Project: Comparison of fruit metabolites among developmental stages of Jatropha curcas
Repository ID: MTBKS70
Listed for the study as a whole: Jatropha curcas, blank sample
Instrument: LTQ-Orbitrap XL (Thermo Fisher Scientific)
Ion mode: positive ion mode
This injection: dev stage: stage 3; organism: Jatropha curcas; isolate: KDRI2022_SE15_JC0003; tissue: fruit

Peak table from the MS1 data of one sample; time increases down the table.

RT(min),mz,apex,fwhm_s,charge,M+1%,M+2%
36.39,1148.599,5.1e4,12,2,119,-
36.43,358.164,1.8e5,12,2,30,-
36.46,407.256,8.4e4,76,-,-,-
36.46,309.206,4.0e4,16,-,-,-
36.50,235.187,7.7e4,14,-,-,-
36.50,235.175,7.0e4,42,-,-,-
36.56,112.087,7.7e4,481,-,-,-
36.59,1124.681,3.9e5,554,-,-,-
36.59,611.287,1.3e5,877,-,-,-
36.59,546.613,6.2e4,27,-,-,-
36.65,235.175,6.9e4,33,-,-,-
36.68,541.615,1.2e5,331,-,-,-
36.73,158.154,6.3e4,13,-,-,-
36.76,1125.685,1.3e5,369,-,-,-
36.76,253.069,9.0e4,11,1,14,-
36.76,253.068,9.0e4,11,1,14,-
36.76,861.361,6.9e4,11,1,58,-
36.76,254.101,3.9e4,10,-,-,-
36.79,253.072,2.0e5,10,1,17,-
36.79,253.100,1.6e5,13,1,15,-
36.79,253.102,1.2e5,13,1,12,-
36.79,253.110,7.6e4,13,-,-,-
36.79,253.064,7.4e4,8,-,-,-
36.79,527.147,6.1e4,8,-,-,-
36.79,253.044,5.8e4,10,-,-,-
36.79,253.116,5.5e4,11,-,-,-
36.79,253.037,4.8e4,10,-,-,-
36.79,253.032,4.7e4,11,-,-,-
36.79,253.051,4.6e4,13,2,42,-
36.79,253.128,4.5e4,9,-,-,-
36.79,253.132,4.4e4,13,-,-,-
36.79,253.154,4.3e4,10,-,-,-
36.79,253.118,4.0e4,13,-,-,-
36.82,553.262,6.4e4,8,-,-,-
36.82,252.154,3.8e4,13,-,-,-
36.84,253.093,4.2e5,11,-,-,-
36.84,253.074,1.7e5,14,1,20,-
36.84,253.104,9.7e4,13,1,14,-
36.84,253.065,8.7e4,11,-,-,-
36.84,253.059,8.4e4,10,-,-,-
36.84,253.113,8.1e4,8,-,-,-
36.84,253.106,7.9e4,8,1,17,-
36.84,253.062,7.5e4,11,-,-,-
36.87,253.076,1.2e5,16,1,30,-
36.94,395.741,1.2e5,20,2,31,-
36.94,412.214,5.0e4,18,2,54,-
36.97,767.478,3.9e5,15,-,-,-
36.97,767.572,1.5e5,14,1,52,-
36.97,795.465,1.1e5,15,2,65,-
36.97,767.395,8.2e4,14,-,-,-
36.97,779.478,5.3e4,12,2,61,-
36.97,410.713,5.2e4,18,-,-,-
36.97,731.475,4.8e4,17,-,-,-
36.97,807.469,4.5e4,17,-,-,-
36.99,794.964,2.3e5,15,1,30,-
36.99,768.529,2.2e5,14,1,22,-
36.99,1169.726,1.6e5,14,2,129,-
36.99,1177.712,1.3e5,9,2,88,-
36.99,767.215,4.1e4,6,2,83,-
36.99,767.781,3.9e4,12,-,-,-
37.02,411.215,3.8e5,20,-,-,-
37.02,798.546,3.1e5,15,1,41,8
37.02,384.255,1.5e5,12,2,24,-
37.02,750.492,1.0e5,14,1,47,-
37.02,1161.737,8.9e4,9,2,114,-
37.02,868.588,7.8e4,12,1,51,-
37.02,1150.753,7.7e4,8,2,127,-
37.02,170.445,7.1e4,9,-,-,-
37.02,170.557,6.4e4,9,-,-,-
37.02,772.462,5.1e4,11,-,-,-
37.02,768.623,4.6e4,11,-,-,-
37.02,762.591,4.3e4,12,-,-,-
37.02,732.478,4.0e4,11,-,-,-
37.04,786.477,4.4e5,15,2,93,-
37.04,767.530,3.9e5,14,1,51,13
37.04,767.458,2.7e5,12,1,34,8
37.04,767.581,1.2e5,12,1,45,-
37.04,767.449,1.2e5,14,1,77,18
37.04,767.441,1.1e5,15,1,69,20
37.04,749.490,1.1e5,15,-,-,-
37.04,767.417,1.0e5,12,1,49,-
37.04,767.600,9.3e4,12,1,48,-
37.04,767.610,8.5e4,12,1,41,-
37.04,636.384,5.8e4,12,-,-,-
37.04,854.573,5.3e4,14,1,59,-
37.07,794.463,2.4e5,17,-,-,-
37.07,1193.665,2.0e5,17,2,132,-
37.07,767.566,1.7e5,12,-,-,-
37.07,1375.778,1.5e5,14,1,70,36
37.07,778.488,1.4e5,15,2,114,-
37.07,396.234,8.2e4,20,2,59,-
37.07,1201.748,6.7e4,18,1,69,-
37.07,1144.532,4.2e4,15,1,81,38
37.09,395.240,2.8e5,20,-,-,-
37.09,411.717,1.6e5,22,-,-,-
37.09,1001.677,8.0e4,18,1,63,-
37.09,404.232,6.0e4,17,-,-,-
37.12,694.401,3.1e5,11,1,34,10
37.12,353.269,2.0e5,11,1,22,-
37.12,677.375,1.6e5,11,1,39,-
37.12,515.322,1.4e5,10,1,22,-
37.15,659.364,4.9e4,11,-,-,-
37.17,699.357,7.5e4,10,1,30,-
37.23,280.248,7.7e4,60,-,-,-
37.23,110.020,4.6e4,89,-,-,-
37.23,272.191,4.0e4,58,-,-,-
37.26,293.211,3.1e5,12,1,17,-
37.26,235.174,7.8e4,43,-,-,-
37.26,235.185,7.3e4,18,-,-,-
37.29,333.204,7.5e4,11,1,31,-
37.29,275.201,7.3e4,12,-,-,-
37.32,271.188,2.8e5,83,-,-,-
37.32,294.264,1.5e5,52,1,18,-
37.35,417.240,1.8e5,43,-,-,-
37.41,452.277,1.2e5,40,1,25,-
37.41,546.613,6.4e4,24,-,-,-
37.44,311.222,2.1e5,24,1,20,-
37.44,158.003,6.8e4,79,-,-,-
37.44,418.243,4.6e4,43,-,-,-
37.44,287.162,3.9e4,50,-,-,-
37.57,819.416,8.8e4,837,-,-,-
37.57,457.232,5.6e4,37,-,-,-
37.63,102.128,1.8e5,307,1,8,-
37.69,465.261,9.3e4,29,1,28,-
37.69,483.272,9.2e4,26,1,24,-
37.72,534.936,6.4e4,11,-,-,-
37.78,522.355,2.2e5,38,-,-,-
37.78,275.201,9.1e4,12,1,14,-
37.78,546.613,6.6e4,16,3,51,-
37.78,349.178,5.2e4,11,-,-,-
37.81,496.340,2.8e5,38,1,27,-
37.81,328.248,1.3e5,12,1,17,-
37.81,333.204,9.4e4,11,1,18,-
37.81,264.217,7.4e4,12,1,12,-
37.81,311.222,6.9e4,12,-,-,-
37.81,247.190,6.9e4,12,1,10,-
37.81,269.172,6.2e4,12,-,-,-
37.84,235.175,8.1e4,82,-,-,-
37.87,235.186,8.8e4,59,-,-,-
37.87,476.262,5.9e4,7,1,20,-
37.87,910.521,4.9e4,12,1,51,-
37.87,249.627,4.7e4,14,-,-,-
37.87,265.104,4.3e4,14,-,-,-
37.90,951.548,2.1e5,9,1,56,15
37.90,257.616,1.5e5,12,2,26,-
37.90,498.259,1.4e5,14,1,26,-
37.90,265.602,8.0e4,10,2,25,-
37.90,523.359,6.2e4,40,-,-,-
37.90,1048.051,5.2e4,12,2,126,-
37.99,335.219,4.9e4,18,-,-,-
38.02,295.227,1.3e5,16,1,15,-
38.02,330.264,8.9e4,16,-,-,-
38.11,349.237,1.6e5,11,1,23,-
38.11,389.230,7.8e4,11,1,20,51
38.11,535.271,4.6e4,41,-,-,-
38.14,223.096,9.2e4,13,-,-,-
38.14,177.055,6.0e4,15,-,-,-
38.17,171.149,2.2e5,112,-,-,-
38.36,542.249,5.6e4,15,-,-,-
38.39,235.175,7.4e4,35,-,-,-
38.39,781.519,4.3e4,9,1,68,-
38.42,327.008,1.0e5,17,1,12,-
38.42,541.949,4.2e4,15,-,-,-
38.42,328.248,3.7e4,11,-,-,-
38.45,329.005,1.2e5,15,1,11,25
38.45,311.222,6.7e4,13,1,15,-
38.45,293.211,5.5e4,13,-,-,-
38.45,275.201,4.5e4,9,-,-,-
38.45,172.170,4.5e4,11,-,-,-
38.45,333.204,3.8e4,13,-,-,-
38.51,415.198,6.0e4,137,-,-,-
38.57,476.277,4.7e5,11,1,23,3
38.57,661.379,1.3e5,11,1,30,-
38.57,701.372,1.3e5,13,1,36,9
38.57,355.284,9.9e4,9,1,20,-
38.61,696.416,3.2e5,13,1,34,9
38.61,679.390,2.5e5,13,1,36,10
38.61,499.326,1.1e5,13,1,32,-
38.61,517.337,4.9e4,11,1,45,-
38.61,359.172,4.5e4,11,-,-,-
38.61,174.128,4.3e4,241,-,-,-
38.67,112.087,9.4e4,534,-,-,-
38.79,534.936,7.1e4,20,-,-,-
38.79,529.277,5.9e4,19,1,35,-
38.79,834.909,5.2e4,156,-,-,-
38.82,235.175,8.1e4,28,-,-,-
38.82,235.186,8.1e4,97,-,-,-
38.82,489.284,6.6e4,17,1,29,-
38.95,359.076,5.5e4,10,-,-,-
38.98,295.227,8.8e4,13,1,19,-
38.98,313.237,4.5e4,13,-,-,-
39.01,317.121,8.1e4,13,2,34,-
39.01,633.243,7.5e4,15,1,29,-
39.01,209.190,4.7e4,23,-,-,-
39.04,612.314,4.6e5,13,1,32,5
39.04,335.258,3.8e5,15,1,23,-
39.04,617.270,2.5e5,15,1,27,6
39.04,1107.556,6.0e4,15,2,130,-
39.04,1189.569,4.0e4,10,1,52,-
39.11,460.269,3.8e5,17,1,28,4
39.11,490.293,9.5e4,11,1,33,-
39.11,473.264,7.0e4,19,1,32,-
39.14,446.254,3.3e5,15,1,27,-
39.14,453.167,2.9e5,15,1,30,8
39.14,790.242,8.8e4,15,1,36,83
39.14,867.372,8.4e4,9,1,49,-
39.14,649.385,6.4e4,15,1,48,-
39.14,1023.486,5.9e4,11,1,55,24
39.14,526.291,5.0e4,13,1,31,-
39.17,437.193,2.2e5,17,1,28,-
39.17,235.175,8.3e4,34,-,-,-
39.20,378.044,4.1e4,15,-,-,-
39.26,818.413,2.0e5,851,-,-,-
39.26,546.278,1.4e5,489,-,-,-
39.26,551.853,8.3e4,203,2,41,-
39.32,295.227,6.1e4,15,1,23,-
39.36,696.417,9.1e4,11,1,49,-
39.36,679.390,4.3e4,11,-,-,-
39.36,701.372,4.1e4,13,1,37,-
39.39,517.337,4.2e4,9,1,21,-
39.39,821.907,4.2e4,66,-,-,-
39.51,415.448,5.4e4,11,-,-,-
39.58,311.222,2.2e5,11,1,19,-
39.58,333.204,2.2e5,11,1,18,-
39.58,328.248,8.2e4,11,1,20,-
39.58,275.200,4.2e4,13,-,-,-
39.64,235.174,6.9e4,36,-,-,-
39.67,469.354,5.3e4,71,-,-,-
39.67,821.406,4.8e4,105,-,-,-
39.76,595.288,4.3e4,32,1,30,-
39.80,381.243,3.9e4,52,-,-,-
39.83,616.176,4.5e4,37,-,-,-
39.83,541.949,4.3e4,63,-,-,-
39.89,104.107,7.9e4,13,-,-,-
39.89,556.941,4.0e4,15,-,-,-
39.95,235.175,8.3e4,29,-,-,-
40.01,535.271,6.1e4,16,-,-,-
40.01,469.232,5.3e4,34,1,24,-
40.07,447.251,3.0e5,34,1,24,-
40.07,335.258,1.5e5,37,1,25,-
40.07,464.277,1.2e5,32,1,23,-
40.07,332.279,7.7e4,15,1,17,-
40.10,343.266,1.5e5,37,1,19,-
40.10,429.240,7.1e4,36,-,-,-
40.16,1242.190,5.8e4,10,2,108,-
40.19,459.741,1.1e5,14,2,55,-
40.19,909.614,9.3e4,15,1,42,-
40.19,432.781,8.6e4,12,2,35,-
40.19,895.598,7.5e4,14,1,40,16
40.19,129.127,4.9e4,14,-,-,-
40.19,883.529,4.0e4,10,2,92,-
40.22,902.512,2.4e5,14,1,49,11
40.22,451.755,2.1e5,14,2,49,-
40.22,443.766,8.4e4,12,2,55,-
40.22,376.306,8.4e4,12,1,19,-
40.22,235.176,7.6e4,10,-,-,-
40.22,864.527,5.1e4,14,-,-,-
40.22,420.332,3.9e4,10,-,-,-
40.27,330.337,6.8e4,44,-,-,-
40.30,672.417,1.0e5,12,1,33,12
40.30,655.390,9.3e4,14,1,39,-
40.30,677.372,4.4e4,12,1,32,-
40.36,504.308,2.9e5,14,1,26,-
40.36,288.253,1.7e5,12,1,13,-
40.36,522.355,1.0e5,36,1,30,-
40.48,1049.059,6.9e4,14,2,120,-
40.51,955.579,3.3e5,10,1,59,15
40.51,500.275,1.6e5,15,1,25,-
40.51,478.309,4.6e4,15,-,-,-
40.53,171.149,1.9e5,190,-,-,-
40.53,258.624,1.3e5,12,2,21,-
40.53,266.610,6.0e4,12,2,26,-
40.53,516.249,4.7e4,15,1,33,-
40.59,995.610,1.9e5,12,1,48,15
40.65,278.639,1.1e5,14,-,-,-
40.65,511.290,9.7e4,10,1,30,-
40.65,235.175,8.5e4,45,-,-,-
40.65,518.305,7.3e4,12,1,24,-
40.65,518.340,5.6e4,15,1,37,-
40.65,546.327,5.1e4,12,1,36,-
40.67,1035.641,1.7e5,12,1,54,16
40.67,556.280,8.0e4,14,1,28,-
40.70,540.306,2.3e5,14,1,31,-
40.70,1126.598,1.1e5,15,1,69,25
40.70,286.625,5.1e4,15,2,29,-
40.70,235.187,4.7e4,17,-,-,-
40.70,518.345,4.2e4,12,-,-,-
40.76,1054.621,4.1e4,13,1,60,-
40.82,515.321,2.2e5,11,1,25,-
40.82,335.258,1.2e5,13,1,15,-
40.82,277.138,9.5e4,11,2,29,-
40.82,1051.618,7.7e4,11,1,60,21
40.82,261.221,5.2e4,11,-,-,-
40.82,1067.572,5.1e4,9,2,149,-
40.82,1046.663,4.5e4,9,1,56,-
40.82,1123.596,4.5e4,11,1,52,-
40.85,553.277,2.0e5,13,1,25,-
40.85,256.227,4.3e4,22,-,-,-
40.85,285.124,4.2e4,15,2,32,-
41.01,551.351,1.4e5,63,-,-,-
41.01,235.175,9.7e4,31,-,-,-
41.01,235.187,6.3e4,22,-,-,-
41.01,199.169,4.4e4,15,-,-,-
41.04,217.180,5.7e4,15,-,-,-
41.22,295.227,1.2e5,9,1,23,-
41.22,335.219,4.6e4,11,-,-,-
41.26,672.417,5.9e4,13,1,32,-
41.38,354.261,9.7e4,13,1,23,-
41.41,353.269,3.3e5,11,1,21,7
41.41,332.280,1.1e5,13,1,19,-
41.41,553.277,8.4e4,15,1,35,10
41.44,532.348,4.0e5,13,1,29,3
41.44,537.303,2.4e5,13,1,29,-
41.44,515.321,1.5e5,11,1,28,-
41.44,288.253,9.2e4,13,1,18,-
41.44,497.311,6.6e4,13,1,22,-
41.44,297.082,6.4e4,13,1,16,-
41.44,310.235,4.6e4,13,-,-,-
41.47,223.064,7.4e4,13,-,-,-
41.47,544.264,4.3e4,20,1,23,-
41.57,376.306,5.3e4,11,1,16,-
41.57,398.287,5.0e4,11,-,-,-
41.63,315.193,7.9e4,11,-,-,-
41.63,535.271,5.0e4,53,-,-,-
41.63,244.227,3.9e4,13,-,-,-
41.66,487.297,6.6e4,37,-,-,-
41.69,579.283,1.5e5,16,1,28,-
41.69,596.310,9.7e4,14,1,33,-
41.69,295.227,4.4e4,14,1,17,-
41.72,170.096,1.0e5,35,1,18,-
41.72,561.273,4.6e4,16,1,30,-
41.81,553.425,1.2e5,9,1,38,-
41.81,504.324,4.4e4,31,-,-,-
41.84,235.186,7.7e4,43,-,-,-
41.84,235.174,6.2e4,15,-,-,-
41.87,818.914,1.7e5,901,-,-,-
41.87,381.243,6.3e4,26,-,-,-
41.87,455.240,4.1e4,15,1,25,-
41.96,341.251,9.0e4,52,-,-,-
42.12,492.308,1.3e5,17,1,30,-
42.18,235.175,8.1e4,66,-,-,-
42.24,494.324,6.7e4,21,-,-,-
42.27,293.211,1.8e5,11,1,16,-
42.27,275.201,9.1e4,11,1,19,-
42.34,523.243,6.1e4,34,-,-,-
42.40,969.568,4.1e4,25,-,-,-
42.43,467.277,4.3e5,34,-,-,-
42.43,313.274,3.4e5,34,1,23,-
42.43,507.269,2.1e5,36,1,26,-
42.43,449.266,8.0e4,38,1,33,-
42.43,1052.556,5.4e4,30,1,54,-
42.46,423.274,7.2e4,11,1,38,-
42.46,463.267,3.7e4,13,1,34,-
42.49,502.314,9.5e4,34,1,27,-
42.49,458.311,7.1e4,15,1,28,-
42.56,486.291,2.4e5,34,1,9,-
42.56,468.280,1.0e5,30,-,-,-
42.56,1053.057,5.6e4,28,1,31,-
42.65,503.277,6.5e4,58,1,28,-
42.78,293.211,5.9e4,13,1,19,-
42.81,325.237,7.5e4,13,1,27,-
42.81,1108.563,4.0e4,17,2,124,-
42.84,579.293,3.6e5,21,1,28,5
42.88,614.330,2.2e5,21,1,30,6
42.88,619.285,2.1e5,21,1,29,6
42.88,337.274,2.1e5,21,1,23,-
42.91,635.259,5.8e4,21,1,28,-
43.06,423.274,8.0e4,22,1,26,-
43.09,458.311,3.8e4,15,1,32,-
43.13,1103.703,8.8e4,1947,-,-,-
43.13,513.306,6.2e4,13,1,32,-
43.13,548.343,4.5e4,9,1,21,-
43.16,102.128,1.7e5,146,-,-,-
43.25,545.944,1.7e5,734,-,-,-
43.34,393.240,9.0e4,54,-,-,-
43.37,811.919,3.2e5,848,-,-,-
43.40,449.287,6.8e4,11,1,21,-
43.44,534.364,9.6e4,11,1,25,-
43.44,539.319,6.7e4,11,1,34,-
43.44,409.295,5.1e4,13,1,32,-
43.44,355.284,4.1e4,11,-,-,-
43.47,499.326,8.3e4,13,1,31,-
43.47,235.175,8.3e4,50,-,-,-
43.50,235.186,8.3e4,35,1,21,-
43.53,315.193,2.3e5,13,1,20,-
43.53,275.200,1.6e5,11,1,19,-
43.53,331.167,4.8e4,13,-,-,-
43.56,821.406,6.2e4,72,-,-,-
43.59,556.607,4.4e4,128,-,-,-
43.62,711.496,1.5e5,505,-,-,-
43.65,786.601,3.5e5,548,-,-,-
43.68,347.219,8.3e4,13,1,21,-
43.68,235.175,8.1e4,60,-,-,-
43.77,541.281,4.4e5,800,-,-,-
43.90,171.149,1.7e5,235,-,-,-
43.90,712.500,6.7e4,399,-,-,-
43.90,758.570,4.8e4,420,-,-,-
43.96,506.324,3.3e5,19,1,25,4
43.96,821.908,5.0e4,138,-,-,-
43.99,528.306,5.2e4,17,1,30,-
